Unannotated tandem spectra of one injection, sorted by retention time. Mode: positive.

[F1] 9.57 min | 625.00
mz,intensity
89.060,4
133.087,8
177.113,4
279.095,2
311.295,7
335.126,4
405.262,6
415.211,5
415.255,2
451.230,3
515.262,3
533.367,8
534.369,2
539.283,3
555.412,4
572.439,4
577.393,100
577.636,4
578.396,29
579.398,6
593.367,8
594.370,2
599.438,2
616.464,4
621.419,67
622.422,21
623.425,5

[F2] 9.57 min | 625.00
mz,intensity
89.060,4
133.086,9
177.113,4
311.295,15
312.298,3
335.126,3
405.260,8
415.211,6
430.389,4
451.230,4
459.280,2
515.262,5
533.366,5
539.283,2
555.409,3
572.437,3
577.392,74
577.635,2
578.396,21
579.398,4
593.365,6
599.437,4
616.463,7
617.466,2
621.418,100
621.670,3
622.422,32
623.424,7

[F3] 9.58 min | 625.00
mz,intensity
89.060,4
133.086,7
177.112,4
311.295,17
312.298,3
405.262,7
415.210,4
430.390,5
451.231,3
459.280,2
515.262,5
533.366,2
577.392,38
578.395,11
579.398,2
593.367,3
599.437,4
616.463,7
617.467,2
621.419,100
621.671,4
622.422,32
623.424,7

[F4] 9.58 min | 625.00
mz,intensity
89.060,3
133.086,7
177.113,4
311.295,19
312.298,4
405.262,7
415.211,3
430.389,6
451.231,3
459.280,2
515.262,5
577.393,23
578.396,7
599.437,4
616.464,8
617.467,2
621.419,100
622.422,25
623.422,5

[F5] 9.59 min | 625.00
mz,intensity
89.060,3
133.086,8
177.113,4
311.295,18
312.298,4
405.261,6
415.210,2
427.209,4
430.390,6
451.231,2
459.281,2
515.262,5
577.393,14
578.395,4
599.438,4
616.464,7
617.467,2
621.419,100
621.671,4
622.422,32
623.424,7

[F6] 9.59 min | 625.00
mz,intensity
89.060,4
133.086,9
177.113,4
311.295,17
312.298,4
405.262,4
427.210,8
430.389,5
459.281,3
515.263,5
577.392,10
578.395,3
599.437,4
616.463,7
617.469,2
621.419,100
621.671,4
622.422,31
623.424,7

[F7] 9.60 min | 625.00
mz,intensity
89.060,5
133.086,11
177.112,6
201.046,2
221.137,2
279.094,2
311.295,14
312.298,3
319.224,2
323.198,3
405.261,4
415.210,2
421.233,5
427.209,17
428.212,4
430.389,5
459.280,3
503.306,2
515.262,5
539.282,3
577.392,8
578.393,2
599.435,4
616.463,7
621.418,100
621.670,3
622.422,31
623.423,7

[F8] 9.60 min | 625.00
mz,intensity
84.960,3
89.060,7
133.086,18
177.112,9
201.047,4
221.139,4
279.094,4
311.295,13
319.224,4
321.143,3
323.198,9
405.261,3
415.210,4
421.233,15
427.209,34
428.213,8
430.390,4
449.287,4
459.280,3
503.307,4
515.263,6
539.281,4
577.393,7
599.437,5
616.464,7
621.419,100
622.422,32
623.424,7

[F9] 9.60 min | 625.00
mz,intensity
89.060,13
133.087,29
146.982,5
177.113,15
201.046,5
221.138,6
279.094,6
311.295,12
319.224,7
321.144,9
323.199,31
324.203,6
394.329,5
415.210,9
421.233,43
422.237,8
427.210,78
428.213,19
449.287,13
503.307,7
515.262,9
539.283,6
577.392,7
599.437,5
616.464,7
621.419,100
622.422,32
623.423,7

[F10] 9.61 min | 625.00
mz,intensity
84.960,15
89.060,32
98.962,6
100.076,6
133.086,34
146.982,9
177.113,17
201.048,7
221.138,8
279.094,7
311.297,6
319.225,7
321.145,15
323.200,68
324.203,13
337.180,6
394.331,9
415.210,15
421.234,73
422.237,12
427.211,100
428.215,23
449.289,23
503.309,6
515.264,11
539.284,7
621.421,67
622.423,19

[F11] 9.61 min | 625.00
mz,intensity
84.960,5
89.060,13
133.087,28
146.982,9
177.113,15
201.047,6
221.138,6
279.094,6
301.217,7
319.224,5
321.144,18
323.199,100
324.202,20
394.329,12
415.210,19
421.233,79
422.236,13
427.209,86
428.213,21
449.288,35
450.292,8
498.309,4
503.306,6
515.261,12
539.284,7
621.419,36
622.421,11
623.305,5

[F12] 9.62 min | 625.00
mz,intensity
84.960,3
89.060,9
133.087,20
146.982,7
177.113,11
201.047,5
221.138,4
279.094,5
301.217,7
319.225,4
321.144,13
323.199,100
324.202,21
394.329,10
415.210,18
416.213,4
421.233,63
422.237,11
427.210,58
428.213,13
449.288,31
450.290,7
498.309,4
515.262,12
539.283,6
547.334,4
621.419,15
622.421,5

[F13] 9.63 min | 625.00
mz,intensity
89.060,6
133.086,13
146.982,3
177.112,7
201.047,3
221.138,3
279.094,3
301.217,7
321.144,6
323.199,100
323.381,3
324.202,21
360.364,3
388.245,4
394.329,6
415.210,17
416.214,3
421.233,30
422.236,5
427.210,26
428.213,6
449.287,20
450.291,5
513.247,3
515.262,7
539.284,4
613.340,3
621.417,3

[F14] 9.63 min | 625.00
mz,intensity
89.060,5
91.054,4
133.086,13
177.113,7
201.047,3
268.300,4
279.094,3
301.217,7
321.144,4
323.198,100
324.202,20
360.363,11
388.243,5
394.329,4
410.256,3
415.209,16
416.213,3
421.233,20
422.236,4
427.209,23
428.212,5
449.287,17
450.291,4
493.312,4
513.246,4
515.261,6
539.282,3
613.340,5

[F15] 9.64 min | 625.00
mz,intensity
89.060,7
91.055,7
133.087,14
177.112,7
201.047,4
221.138,4
268.300,9
279.093,4
301.142,6
301.217,7
323.199,100
324.202,20
360.363,29
361.367,7
388.243,8
394.329,3
410.256,6
415.210,16
416.214,4
421.233,14
427.209,27
428.212,6
449.288,13
493.313,9
513.247,5
515.262,5
539.283,4
613.341,6

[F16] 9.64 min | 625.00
mz,intensity
89.060,7
91.055,13
133.087,18
177.113,9
201.047,5
268.300,20
279.093,5
301.142,12
301.217,7
323.198,100
324.201,19
360.363,63
361.366,16
388.244,11
410.256,13
410.757,6
415.209,17
421.232,8
427.209,40
428.213,9
449.287,9
493.313,23
494.317,6
513.246,5
515.263,4
539.283,5
542.332,4
613.342,9

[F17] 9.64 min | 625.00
mz,intensity
89.060,9
91.055,19
133.086,20
177.112,10
201.047,5
268.300,30
269.303,5
279.094,6
301.142,21
323.198,80
324.202,16
360.363,100
361.366,25
388.243,12
410.256,25
410.757,10
415.210,14
427.209,58
428.213,14
432.270,8
449.287,5
481.262,5
493.314,46
494.317,12
513.246,5
525.289,6
539.282,7
613.340,9

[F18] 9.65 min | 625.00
mz,intensity
89.060,9
91.054,19
133.086,19
149.024,5
177.112,10
201.047,7
221.137,5
268.300,31
269.304,6
279.094,7
301.142,25
323.198,50
324.202,9
360.363,100
361.366,26
388.244,9
410.256,29
410.758,13
415.210,10
427.209,73
428.213,17
432.269,15
432.770,6
493.314,67
494.317,18
525.287,7
539.283,8
613.340,8

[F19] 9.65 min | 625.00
mz,intensity
89.060,12
91.054,18
133.086,24
149.024,7
177.112,12
201.047,8
221.137,7
268.300,30
279.094,8
301.141,31
323.198,32
360.363,100
361.366,26
388.242,7
410.256,41
410.757,16
415.210,8
427.209,93
428.213,21
432.270,30
432.770,13
481.263,8
493.313,94
494.317,24
525.288,10
539.284,11
569.314,7
613.340,9

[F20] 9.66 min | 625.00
mz,intensity
89.060,12
91.055,15
133.087,24
177.113,14
201.047,8
221.138,7
268.301,24
279.094,8
301.142,30
323.198,18
325.214,14
360.363,76
361.367,20
410.256,41
410.758,17
427.210,100
428.213,24
432.270,49
432.771,21
454.282,13
481.263,8
493.314,99
494.318,26
525.288,13
537.340,16
539.283,14
569.315,11
613.341,9

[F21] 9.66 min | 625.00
mz,intensity
89.060,13
91.055,12
133.087,26
177.113,13
268.301,15
301.142,28
323.199,13
325.214,30
360.363,51
361.367,13
410.257,39
410.758,14
427.209,100
428.213,23
432.270,71
432.770,29
454.282,31
454.785,13
481.262,10
493.314,92
494.317,24
515.263,12
525.288,16
537.340,37
538.343,10
539.284,18
569.315,15
613.341,10

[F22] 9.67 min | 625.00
mz,intensity
89.060,16
133.086,30
177.113,15
301.142,26
323.198,12
325.214,63
326.218,13
360.363,35
410.256,31
410.758,13
427.210,100
428.213,23
432.269,92
432.771,41
433.272,12
454.282,60
454.784,27
476.296,14
481.263,10
493.314,77
494.316,18
515.262,23
525.288,18
537.340,75
538.343,20
539.283,22
569.315,21
613.341,14

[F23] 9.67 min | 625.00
mz,intensity
89.060,14
133.086,24
177.113,13
201.047,9
301.142,20
325.214,89
326.218,17
360.363,17
410.256,18
427.209,61
428.213,14
432.269,78
432.771,34
433.273,11
454.283,74
454.784,35
455.285,9
476.295,22
476.797,11
493.314,43
494.318,10
515.262,29
525.289,16
537.340,100
538.344,29
539.284,21
569.315,19
613.341,14

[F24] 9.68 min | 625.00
mz,intensity
89.060,11
133.087,20
177.113,10
245.190,7
301.142,18
325.214,92
326.217,19
360.363,8
410.255,7
427.210,33
428.214,7
432.269,50
432.771,22
454.282,70
454.784,34
455.285,10
476.295,32
476.798,14
493.314,18
515.262,31
516.266,8
525.288,12
537.340,100
538.343,29
539.284,16
569.315,15
581.367,9
613.340,13

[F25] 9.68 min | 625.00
mz,intensity
89.060,10
133.086,17
177.112,8
245.191,7
301.141,18
325.214,99
326.217,20
427.209,19
432.269,30
432.771,13
454.282,70
454.784,32
455.284,9
476.295,45
476.797,22
477.299,7
493.313,7
498.308,12
515.262,34
516.265,8
525.288,9
537.339,100
538.344,28
539.283,13
553.313,6
569.314,13
581.365,18
613.341,12

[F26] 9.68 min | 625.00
mz,intensity
89.060,10
133.087,17
177.113,9
245.190,8
301.141,19
325.214,100
326.218,21
427.210,15
432.269,18
432.771,8
454.282,61
454.784,28
455.286,8
476.296,61
476.798,30
477.300,9
498.308,21
498.810,10
515.261,33
516.266,9
525.289,8
537.340,88
538.343,25
539.283,13
569.315,12
581.366,33
582.370,10
613.341,12

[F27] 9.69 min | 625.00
mz,intensity
89.060,10
133.087,19
177.112,9
301.142,21
312.363,10
325.214,100
326.217,20
383.205,18
427.209,17
432.270,11
454.282,53
454.784,24
476.295,77
476.798,36
477.299,11
498.308,39
498.811,20
515.262,33
516.265,9
520.320,9
525.289,8
537.340,79
538.344,22
539.283,12
569.315,12
581.366,61
582.370,19
613.341,14

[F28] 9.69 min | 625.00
mz,intensity
89.060,12
133.087,21
177.113,11
301.142,19
312.363,16
325.214,96
326.217,20
383.204,45
427.209,23
454.282,42
454.784,19
476.295,89
476.797,43
477.299,13
498.308,64
498.810,34
499.311,10
515.262,32
520.321,23
520.823,11
537.340,59
538.343,16
539.283,14
569.314,11
581.366,100
582.370,31
597.340,10
613.340,13

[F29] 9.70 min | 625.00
mz,intensity
89.060,11
133.086,18
301.142,13
312.363,14
325.214,73
326.217,14
327.142,11
383.204,74
384.208,13
427.210,22
454.282,21
454.784,9
476.295,65
476.798,32
477.298,9
498.309,70
498.810,34
499.312,11
515.262,21
520.322,33
520.824,17
537.340,27
539.284,11
569.315,9
581.366,100
582.370,31
597.340,10
613.340,11

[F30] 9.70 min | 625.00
mz,intensity
89.060,7
133.086,13
177.112,7
312.362,9
325.214,59
326.217,12
327.142,13
383.204,100
384.208,19
427.210,18
454.282,8
476.295,35
476.797,16
498.308,53
498.810,27
499.311,8
515.262,13
520.321,34
520.823,19
521.325,6
537.340,9
539.283,7
542.334,11
542.836,6
581.366,75
582.369,23
597.339,7
613.340,7

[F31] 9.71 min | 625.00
mz,intensity
89.060,4
133.086,8
177.113,4
245.190,4
312.362,5
325.214,53
326.217,11
327.142,13
383.204,100
383.402,4
384.208,21
427.210,11
476.295,13
476.797,6
498.308,30
498.811,16
499.312,5
515.262,8
520.321,28
520.823,14
521.324,4
539.284,4
542.335,12
542.836,6
581.366,40
582.369,12
597.340,4
613.341,4

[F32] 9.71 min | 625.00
mz,intensity
89.060,3
133.086,7
177.113,3
245.191,6
267.121,4
281.137,4
303.233,4
312.363,3
325.214,63
326.218,13
327.142,14
383.205,100
384.207,17
427.209,7
476.295,6
498.309,18
498.810,9
499.312,3
515.262,5
520.321,23
520.823,12
521.325,4
542.335,13
542.836,7
564.348,4
581.366,25
582.370,7
613.342,3

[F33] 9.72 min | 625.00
mz,intensity
129.019,2
133.087,4
245.190,5
267.121,4
281.052,2
281.137,3
303.232,3
325.214,53
325.397,2
326.218,12
327.142,12
383.204,100
384.207,18
385.213,2
427.209,3
498.308,7
498.810,4
515.262,3
520.322,13
520.823,7
521.324,2
542.335,11
542.836,6
564.348,5
564.849,2
581.366,10
582.369,3

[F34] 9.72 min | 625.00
mz,intensity
133.086,2
245.191,5
267.121,4
281.136,2
303.232,3
325.214,30
326.218,6
327.142,5
383.205,100
384.208,17
498.308,2
520.322,6
520.823,3
542.335,7
542.837,4
564.347,4
564.849,2
581.366,3

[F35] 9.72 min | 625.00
mz,intensity
245.191,4
267.121,3
303.233,3
325.214,29
326.220,6
327.142,5
383.204,100
384.208,17
385.210,3
520.322,3
542.335,4
542.837,2
564.348,3

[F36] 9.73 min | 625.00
mz,intensity
245.191,4
267.121,3
303.232,2
325.214,28
326.216,4
327.142,5
383.204,100
384.208,18
385.212,2
542.334,2
564.348,3

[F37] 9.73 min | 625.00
mz,intensity
245.190,3
267.120,3
303.232,2
325.214,23
326.219,4
327.142,6
383.204,100
384.208,17
385.210,2
564.348,2

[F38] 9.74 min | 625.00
mz,intensity
245.191,3
267.121,2
325.214,22
326.219,4
327.142,5
383.205,100
384.207,18
385.210,2

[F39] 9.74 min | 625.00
mz,intensity
245.191,2
267.121,3
325.214,19
326.219,4
327.142,5
383.204,100
384.208,17
385.211,2
586.361,2

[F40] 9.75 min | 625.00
mz,intensity
267.121,2
325.214,14
326.218,3
327.142,4
383.205,100
384.208,18
385.211,3
586.361,2
608.374,2

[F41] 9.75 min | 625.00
mz,intensity
267.121,2
325.214,15
326.218,3
327.142,4
383.204,100
384.208,19
385.212,2
586.361,3
608.374,4
608.876,2

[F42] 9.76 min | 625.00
mz,intensity
325.214,14
326.217,3
327.142,4
383.204,100
384.208,18
385.209,2
586.361,3
608.373,5
608.875,3

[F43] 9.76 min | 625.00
mz,intensity
89.060,3
129.019,2
133.086,6
177.113,3
228.233,5
245.191,3
267.121,4
281.137,2
325.214,31
326.217,6
327.142,8
383.205,100
383.402,4
384.208,22
385.210,3
515.262,3
539.283,3
586.361,6
586.862,4
608.373,14
608.876,8
609.377,3

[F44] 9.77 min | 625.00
mz,intensity
89.060,4
133.087,10
177.113,5
201.047,3
221.139,3
228.233,7
267.121,3
277.218,2
279.094,3
325.214,30
326.218,5
327.141,7
383.205,100
383.403,3
384.208,18
385.210,2
515.263,5
539.283,4
586.361,6
586.862,3
608.374,16
608.875,9
609.376,4
623.306,3

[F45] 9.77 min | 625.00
mz,intensity
84.960,5
89.060,9
133.086,21
177.112,11
201.047,8
221.137,5
228.232,12
279.094,8
325.214,34
326.218,6
327.142,6
383.204,100
384.208,19
412.244,5
515.263,11
539.283,8
586.360,7
595.327,6
601.300,6
608.373,21
608.875,13
609.376,6
623.305,6

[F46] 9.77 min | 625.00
mz,intensity
84.960,11
89.060,20
133.087,40
177.113,23
201.047,16
221.138,12
228.233,13
279.094,16
325.214,38
383.205,100
384.208,17
399.179,11
412.242,14
434.256,13
471.946,11
515.263,24
539.285,16
595.325,22
601.301,13
608.373,24
608.877,16
623.305,12

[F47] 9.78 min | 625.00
mz,intensity
84.960,24
89.060,35
133.087,67
177.113,37
201.047,32
221.138,21
279.093,36
325.214,46
383.204,100
399.180,25
412.242,29
427.212,21
434.256,44
471.948,24
486.957,21
501.294,21
515.263,58
539.284,29
595.325,86
596.329,26
601.300,26
608.374,28
623.306,25

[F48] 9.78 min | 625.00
mz,intensity
84.960,16
89.060,19
133.086,42
177.112,23
201.047,27
279.094,28
319.224,14
325.214,21
383.205,47
399.180,21
412.244,21
434.256,42
434.758,17
456.269,23
501.298,21
515.264,53
539.284,18
595.325,100
596.328,32
601.300,19
623.305,20

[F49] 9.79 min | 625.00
mz,intensity
84.960,12
89.060,11
133.087,23
177.113,13
201.047,17
251.179,12
279.094,16
319.223,10
325.214,12
383.205,24
399.179,17
412.244,11
434.256,33
434.757,13
456.269,24
456.770,10
501.297,15
515.263,43
515.972,11
516.267,11
539.282,12
595.324,100
596.328,34
601.301,11
623.305,14

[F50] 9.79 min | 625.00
mz,intensity
84.960,9
89.060,7
133.086,15
177.112,8
201.046,14
251.179,13
279.094,16
325.214,7
353.210,9
383.205,16
399.180,14
434.257,24
434.758,10
456.269,25
456.771,13
478.281,12
501.298,10
515.263,41
515.973,9
516.265,9
516.307,7
530.648,7
539.282,10
595.324,100
596.328,35
601.301,8
623.302,11

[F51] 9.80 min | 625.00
mz,intensity
84.960,8
100.077,6
133.087,11
201.047,12
251.180,13
279.095,13
319.223,7
353.211,10
383.206,13
399.179,12
434.256,18
434.758,7
456.269,26
456.771,13
478.282,15
478.784,8
501.298,8
515.262,35
515.973,8
516.268,9
516.307,6
530.647,6
539.284,9
595.325,100
596.328,35
597.332,7
601.301,7
623.304,10

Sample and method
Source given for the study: cover crops
Study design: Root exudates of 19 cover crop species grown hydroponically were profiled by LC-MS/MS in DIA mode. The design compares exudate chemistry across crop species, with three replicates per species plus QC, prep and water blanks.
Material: root exudate
Method: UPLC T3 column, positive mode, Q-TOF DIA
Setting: hydroponic
Data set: CoverCrop RootExudates LCMS/MS DIA
